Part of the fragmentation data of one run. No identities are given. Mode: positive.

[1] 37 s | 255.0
  88.2 / 38
  132.9 / 33
  144.4 / 37
  149.9 / 83
  165.9 / 37
  167.9 / 54
  168.9 / 63
  169.9 / 38
  177.9 / 54
  180.9 / 46
  185.9 / 42
  186.9 / 51
  198.9 / 85
  199.9 / 34
  200.9 / 59
  200.9 / 52
  216.9 / 100
  217.9 / 33
  218.9 / 42
  224.9 / 34
  234.9 / 98
  253.0 / 35

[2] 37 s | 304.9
  46.5 / 20
  64.4 / 25
  106.2 / 20
  128.3 / 28
  143.9 / 21
  154.4 / 21
  185.9 / 24
  195.9 / 21
  209.9 / 21
  215.9 / 21
  223.4 / 23
  225.9 / 24
  225.9 / 24
  227.9 / 100
  228.9 / 28
  228.9 / 21
  237.9 / 73
  245.9 / 78
  245.9 / 30
  259.7 / 22
  263.9 / 100
  274.9 / 25

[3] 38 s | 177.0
  57.1 / 30
  76.4 / 29
  79.9 / 27
  85.0 / 31
  102.0 / 33
  106.4 / 29
  114.0 / 30
  114.0 / 31
  114.6 / 35
  122.9 / 30
  124.9 / 31
  133.0 / 39
  134.9 / 31
  138.9 / 73
  139.0 / 34
  141.0 / 100
  157.0 / 87
  158.0 / 34
  158.0 / 34
  159.0 / 34
  175.0 / 96
  177.0 / 49

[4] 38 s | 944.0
  94.9 / 2
  108.0 / 13
  499.8 / 7
  567.9 / 18
  827.5 / 14
  829.0 / 5
  888.6 / 13
  902.0 / 16
  903.0 / 22
  943.7 / 14
  943.8 / 15
  944.0 / 100

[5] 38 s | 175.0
  46.3 / 32
  51.6 / 31
  77.9 / 34
  84.4 / 33
  88.9 / 32
  92.0 / 24
  101.0 / 25
  116.0 / 24
  121.0 / 25
  128.4 / 28
  131.0 / 31
  134.9 / 24
  136.0 / 32
  136.9 / 27
  139.0 / 75
  139.0 / 32
  142.0 / 23
  155.0 / 29
  157.0 / 100
  159.0 / 28
  173.0 / 29
  175.0 / 91

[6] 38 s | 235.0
  62.5 / 23
  132.9 / 27
  134.9 / 31
  136.6 / 25
  136.9 / 24
  150.9 / 26
  165.9 / 28
  167.9 / 25
  168.9 / 26
  174.9 / 25
  180.9 / 29
  183.9 / 23
  184.4 / 35
  186.9 / 24
  189.0 / 24
  191.9 / 25
  195.9 / 35
  198.9 / 76
  208.9 / 39
  211.9 / 30
  216.9 / 25
  235.0 / 100

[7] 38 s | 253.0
  70.8 / 15
  75.3 / 18
  99.0 / 15
  134.5 / 17
  149.9 / 24
  157.0 / 14
  158.1 / 24
  178.9 / 15
  181.9 / 15
  182.9 / 15
  183.9 / 21
  195.9 / 14
  198.9 / 27
  201.9 / 15
  203.9 / 20
  216.9 / 37
  234.9 / 100
  235.9 / 24
  241.9 / 18
  244.4 / 15
  253.0 / 24
  253.3 / 16

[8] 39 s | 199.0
  73.8 / 33
  86.9 / 31
  87.4 / 33
  102.0 / 31
  103.1 / 25
  111.6 / 25
  116.0 / 26
  117.0 / 22
  121.0 / 100
  122.9 / 21
  134.9 / 41
  139.0 / 77
  141.0 / 27
  153.9 / 23
  157.0 / 53
  159.0 / 45
  160.0 / 29
  175.0 / 66
  177.0 / 27
  177.0 / 47
  186.9 / 23
  192.0 / 27

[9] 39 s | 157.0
  65.9 / 30
  89.0 / 40
  91.3 / 18
  92.5 / 23
  104.9 / 22
  107.0 / 59
  107.4 / 24
  116.0 / 42
  124.9 / 18
  125.0 / 38
  126.0 / 34
  134.0 / 100
  134.5 / 30
  134.9 / 28
  136.9 / 28
  138.0 / 36
  138.9 / 23
  139.0 / 33
  143.0 / 77
  143.5 / 28
  144.0 / 40
  157.0 / 19

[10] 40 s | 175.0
  59.4 / 26
  64.2 / 33
  79.0 / 27
  84.6 / 24
  89.4 / 30
  108.0 / 24
  109.0 / 35
  116.9 / 30
  122.9 / 25
  124.9 / 23
  126.0 / 35
  134.0 / 48
  138.9 / 100
  141.0 / 26
  142.0 / 28
  143.0 / 36
  146.4 / 31
  156.8 / 34
  157.0 / 81
  164.8 / 29
  173.0 / 25
  175.0 / 38

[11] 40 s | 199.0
  103.8 / 63
  122.9 / 40
  123.6 / 55
  129.0 / 47
  132.0 / 45
  134.9 / 44
  134.9 / 49
  138.0 / 38
  138.8 / 55
  138.9 / 49
  139.0 / 62
  141.0 / 50
  145.0 / 50
  157.0 / 100
  157.3 / 57
  159.0 / 45
  159.0 / 88
  161.0 / 41
  175.0 / 77
  177.0 / 52
  186.9 / 58
  193.0 / 40

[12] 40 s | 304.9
  101.5 / 43
  107.1 / 46
  134.9 / 50
  146.8 / 59
  163.9 / 49
  195.9 / 57
  198.9 / 85
  206.9 / 57
  210.9 / 51
  214.9 / 62
  227.9 / 97
  237.4 / 45
  237.9 / 81
  244.9 / 49
  245.9 / 100
  246.9 / 52
  246.9 / 53
  247.9 / 49
  263.9 / 90
  264.9 / 49
  265.9 / 49
  271.0 / 46

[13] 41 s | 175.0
  65.4 / 15
  65.5 / 15
  81.5 / 15
  95.0 / 13
  99.0 / 20
  116.9 / 14
  117.0 / 13
  117.9 / 14
  120.9 / 37
  121.0 / 18
  127.9 / 15
  132.0 / 13
  134.0 / 32
  139.0 / 100
  139.9 / 16
  141.0 / 15
  143.0 / 30
  157.0 / 38
  159.0 / 18
  170.2 / 14
  172.0 / 13
  175.0 / 59

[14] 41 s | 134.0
  54.2 / 49
  95.8 / 6
  98.0 / 19
  98.8 / 26
  116.0 / 100
  116.4 / 12
  116.9 / 52
  125.6 / 37

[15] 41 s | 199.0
  66.5 / 19
  71.7 / 24
  76.6 / 19
  77.1 / 27
  116.0 / 24
  116.9 / 25
  121.0 / 23
  123.0 / 22
  132.0 / 18
  139.0 / 20
  141.0 / 27
  149.0 / 22
  155.0 / 18
  157.0 / 52
  159.0 / 39
  173.1 / 27
  175.0 / 40
  177.0 / 100
  182.0 / 26
  183.9 / 18
  189.0 / 22
  195.0 / 18

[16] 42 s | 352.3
  59.9 / 56
  77.0 / 42
  113.3 / 54
  144.9 / 38
  184.1 / 37
  212.9 / 35
  229.1 / 36
  230.9 / 100
  233.9 / 43
  246.9 / 41
  248.7 / 36
  248.9 / 43
  266.9 / 43
  277.9 / 48
  282.2 / 44
  284.8 / 38
  290.4 / 36
  300.9 / 40
  327.9 / 43
  334.9 / 43
  338.9 / 41
  341.4 / 38

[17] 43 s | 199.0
  50.2 / 34
  67.7 / 25
  85.6 / 32
  93.2 / 25
  111.1 / 30
  116.0 / 26
  116.9 / 35
  121.0 / 23
  134.0 / 30
  134.9 / 38
  139.0 / 57
  141.0 / 50
  153.0 / 25
  157.0 / 77
  159.0 / 37
  171.0 / 27
  173.9 / 23
  175.0 / 100
  176.0 / 51
  176.9 / 24
  177.0 / 28
  185.1 / 27

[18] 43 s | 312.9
  176.9 / 28
  186.5 / 39
  194.5 / 32
  196.3 / 29
  205.0 / 31
  211.9 / 30
  232.5 / 30
  239.9 / 34
  245.9 / 27
  250.9 / 36
  251.9 / 28
  258.4 / 34
  258.9 / 82
  269.9 / 32
  274.4 / 35
  276.9 / 58
  278.9 / 31
  281.4 / 30
  294.9 / 100
  295.9 / 38
  296.9 / 34
  312.9 / 39

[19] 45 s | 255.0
  92.3 / 16
  114.1 / 20
  147.6 / 19
  164.9 / 18
  165.9 / 18
  180.0 / 17
  180.9 / 26
  181.9 / 16
  183.9 / 42
  185.9 / 19
  186.9 / 25
  187.5 / 17
  195.9 / 20
  198.9 / 66
  199.9 / 37
  200.9 / 27
  208.9 / 17
  216.9 / 52
  218.9 / 16
  234.9 / 100
  236.0 / 17
  253.0 / 17

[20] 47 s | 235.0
  66.6 / 29
  102.0 / 36
  112.9 / 50
  122.9 / 47
  123.9 / 36
  128.9 / 34
  142.9 / 36
  150.9 / 35
  152.1 / 30
  154.9 / 34
  160.9 / 31
  167.9 / 40
  175.0 / 34
  183.9 / 45
  191.9 / 31
  198.9 / 30
  200.9 / 55
  206.9 / 32
  208.9 / 32
  216.9 / 62
  231.8 / 32
  234.9 / 100

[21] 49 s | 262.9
  98.0 / 65
  118.9 / 47
  144.0 / 44
  152.9 / 45
  161.0 / 46
  168.9 / 55
  178.9 / 44
  180.9 / 45
  184.5 / 50
  194.5 / 45
  198.9 / 41
  200.9 / 45
  201.0 / 53
  201.4 / 52
  207.0 / 47
  212.1 / 50
  216.9 / 42
  227.9 / 42
  234.9 / 100
  237.9 / 49
  242.9 / 50
  256.0 / 45

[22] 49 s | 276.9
  91.1 / 43
  116.9 / 75
  137.0 / 43
  153.0 / 43
  167.9 / 48
  168.9 / 41
  178.4 / 42
  185.9 / 39
  193.9 / 54
  194.9 / 39
  198.9 / 41
  199.0 / 39
  210.9 / 43
  216.9 / 45
  221.5 / 47
  228.1 / 39
  233.4 / 48
  235.0 / 81
  236.0 / 100
  240.9 / 42
  250.9 / 53
  267.0 / 44

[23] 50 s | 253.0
  55.7 / 17
  139.0 / 25
  153.0 / 16
  156.3 / 22
  165.9 / 24
  168.9 / 30
  190.0 / 17
  198.9 / 43
  199.9 / 23
  200.9 / 19
  201.0 / 16
  201.9 / 18
  211.5 / 16
  216.9 / 24
  217.9 / 18
  219.0 / 16
  226.9 / 19
  234.9 / 100
  236.9 / 28
  237.0 / 17
  239.9 / 16
  253.0 / 31

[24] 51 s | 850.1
  331.2 / 32
  342.9 / 20
  344.0 / 31
  473.0 / 42
  481.3 / 39
  544.0 / 29
  587.0 / 26
  610.0 / 26
  668.3 / 22
  676.0 / 21
  677.0 / 18
  686.7 / 29
  701.6 / 24
  704.6 / 19
  730.9 / 23
  739.5 / 16
  748.2 / 22
  800.6 / 25
  806.6 / 21
  808.0 / 100
  808.1 / 23
  809.0 / 19

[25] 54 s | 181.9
  89.0 / 47
  98.0 / 46
  100.9 / 43
  107.0 / 34
  107.5 / 64
  107.9 / 63
  108.9 / 45
  114.0 / 48
  116.0 / 53
  116.9 / 84
  120.8 / 39
  120.9 / 56
  125.0 / 56
  134.0 / 47
  134.9 / 46
  138.0 / 42
  138.9 / 32
  143.0 / 93
  144.0 / 55
  146.3 / 29
  153.0 / 100
  157.0 / 40

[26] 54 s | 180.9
  85.3 / 49
  98.0 / 39
  101.9 / 42
  104.0 / 27
  124.9 / 42
  128.9 / 33
  130.9 / 19
  134.9 / 40
  149.0 / 13
  160.7 / 51
  161.0 / 23
  171.0 / 100

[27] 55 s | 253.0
  55.5 / 15
  63.2 / 17
  132.9 / 16
  139.0 / 18
  152.0 / 16
  163.3 / 15
  165.0 / 15
  167.9 / 17
  175.0 / 15
  177.9 / 17
  180.9 / 24
  185.9 / 17
  191.9 / 15
  198.9 / 100
  200.9 / 26
  208.9 / 18
  208.9 / 25
  209.9 / 16
  216.9 / 27
  218.9 / 21
  234.9 / 98
  239.9 / 19

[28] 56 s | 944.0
  115.9 / 11
  136.2 / 23
  277.3 / 9
  295.2 / 44
  442.2 / 34
  508.5 / 48
  554.9 / 11
  631.3 / 53
  706.4 / 5
  912.0 / 5
  923.1 / 27
  939.4 / 17
  944.0 / 100

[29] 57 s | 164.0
  46.4 / 22
  90.0 / 33
  107.0 / 44
  116.0 / 61
  116.9 / 23
  120.9 / 19
  125.0 / 100
  126.0 / 30
  127.0 / 26
  134.0 / 35
  134.4 / 10
  134.8 / 12
  134.9 / 30
  135.6 / 10
  136.1 / 12
  140.9 / 14
  143.0 / 78
  143.0 / 12
  151.4 / 25
  152.9 / 27
  156.3 / 9
  160.9 / 23

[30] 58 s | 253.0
  51.5 / 15
  121.0 / 18
  130.6 / 17
  171.3 / 16
  180.9 / 30
  184.5 / 20
  198.9 / 49
  199.9 / 18
  200.9 / 23
  208.9 / 19
  212.9 / 20
  216.9 / 63
  217.9 / 17
  227.9 / 17
  229.9 / 20
  231.9 / 16
  234.9 / 100
  235.9 / 21
  236.9 / 19
  248.1 / 17
  251.4 / 18
  253.0 / 20

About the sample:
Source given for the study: Actinomyces
Mass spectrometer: maXis
Study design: Fractions of extracts from 39 marine-derived actinomycete bacterial strains were analysed by LC-MS for natural product discovery. Solvent blanks are interspersed between samples. No experimental comparison is designed.
Dataset: ICBG Stuffs Upload
MassIVE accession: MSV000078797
